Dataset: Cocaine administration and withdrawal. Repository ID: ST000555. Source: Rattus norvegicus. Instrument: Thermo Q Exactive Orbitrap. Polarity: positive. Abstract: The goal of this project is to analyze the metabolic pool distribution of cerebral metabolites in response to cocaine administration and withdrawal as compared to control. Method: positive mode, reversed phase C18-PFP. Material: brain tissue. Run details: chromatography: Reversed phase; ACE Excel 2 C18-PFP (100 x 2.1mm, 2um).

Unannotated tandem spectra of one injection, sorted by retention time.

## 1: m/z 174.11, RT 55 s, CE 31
(70.14,4)|(112.07,3)|(114.19,100)|(155.81,10)

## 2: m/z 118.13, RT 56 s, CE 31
(72.23,100)

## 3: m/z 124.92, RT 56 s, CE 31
(57.07,6)|(67.12,5)|(68.29,14)|(69.11,23)|(79.25,14)|(80.18,5)|(81.10,27)|(82.19,17)|(83.15,22)|(84.23,5)|(95.14,8)|(96.13,21)|(97.13,89)|(98.25,13)|(106.12,29)|(107.17,100)|(107.99,5)|(125.15,8)

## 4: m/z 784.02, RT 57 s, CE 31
(271.10,5)|(288.90,7)|(324.91,100)|(342.62,4)|(486.07,20)|(486.75,72)|(504.70,6)|(648.76,15)|(666.78,8)

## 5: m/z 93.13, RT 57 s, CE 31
(57.28,12)|(75.13,100)

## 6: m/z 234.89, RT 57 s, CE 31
(72.09,4)|(118.15,100)|(179.23,5)|(217.07,12)

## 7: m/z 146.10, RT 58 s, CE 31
(60.13,13)|(85.08,2)|(86.12,24)|(87.08,86)|(88.09,2)|(104.10,77)|(105.19,3)|(111.13,3)|(127.15,9)|(128.15,100)|(129.03,45)

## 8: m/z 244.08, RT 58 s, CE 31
(112.20,100)

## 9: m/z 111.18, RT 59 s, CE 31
(69.36,19)|(82.11,33)|(83.20,23)|(84.20,100)|(85.19,6)|(93.26,20)|(94.21,63)

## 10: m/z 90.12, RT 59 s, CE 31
(60.88,16)|(61.98,44)|(72.03,100)|(73.12,2)

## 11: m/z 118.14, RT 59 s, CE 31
(72.13,100)

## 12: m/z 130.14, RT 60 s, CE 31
(84.13,100)|(112.07,34)

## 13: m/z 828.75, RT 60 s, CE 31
(486.68,23)|(490.16,20)|(648.48,100)|(649.10,68)|(667.36,39)|(745.80,47)|(763.35,71)|(765.17,69)

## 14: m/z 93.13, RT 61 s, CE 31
(57.10,11)|(75.05,100)

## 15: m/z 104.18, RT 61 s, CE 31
(62.09,100)|(86.08,81)|(87.08,14)

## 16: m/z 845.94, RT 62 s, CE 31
(324.94,10)|(486.67,33)|(505.02,23)|(522.31,6)|(528.19,11)|(570.25,8)|(647.96,27)|(648.83,41)|(666.43,65)|(683.01,12)|(743.67,6)|(755.11,13)|(766.97,10)|(785.87,14)|(810.48,29)|(811.09,14)|(827.75,57)|(828.83,100)

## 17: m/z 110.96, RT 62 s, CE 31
(55.10,5)|(67.08,9)|(68.26,9)|(69.12,54)|(80.92,4)|(82.98,100)|(84.04,5)|(91.03,3)|(93.15,80)|(94.24,5)|(101.13,4)|(111.06,5)

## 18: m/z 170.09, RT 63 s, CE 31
(124.06,100)|(153.02,25)

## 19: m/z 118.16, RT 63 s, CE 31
(72.10,100)

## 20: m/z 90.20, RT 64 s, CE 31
(61.42,23)|(62.17,56)|(72.04,100)|(73.11,4)

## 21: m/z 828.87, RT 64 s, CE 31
(325.13,68)|(454.31,12)|(486.65,100)|(487.26,46)|(504.94,5)|(648.77,70)|(667.05,41)|(742.74,18)|(761.11,18)|(810.37,52)

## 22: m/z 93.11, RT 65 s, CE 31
(57.15,13)|(75.03,100)

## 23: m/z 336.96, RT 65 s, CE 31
(169.17,100)

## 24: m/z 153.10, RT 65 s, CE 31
(107.07,32)|(136.02,100)

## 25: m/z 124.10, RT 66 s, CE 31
(57.25,1)|(80.07,5)|(81.13,2)|(81.97,1)|(95.09,1)|(97.20,2)|(106.15,8)|(107.23,2)|(124.02,100)

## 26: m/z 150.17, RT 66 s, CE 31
(104.06,30)|(133.06,100)

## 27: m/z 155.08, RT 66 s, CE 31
(107.17,9)|(108.13,30)|(109.18,31)|(136.18,8)|(137.10,100)|(138.08,96)

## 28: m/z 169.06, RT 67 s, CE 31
(124.18,4)|(126.13,4)|(141.04,100)|(142.07,5)|(151.08,11)|(152.03,27)|(153.10,3)

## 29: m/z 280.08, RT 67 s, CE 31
(262.15,100)

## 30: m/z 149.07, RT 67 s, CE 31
(104.06,33)|(131.08,6)|(133.11,100)
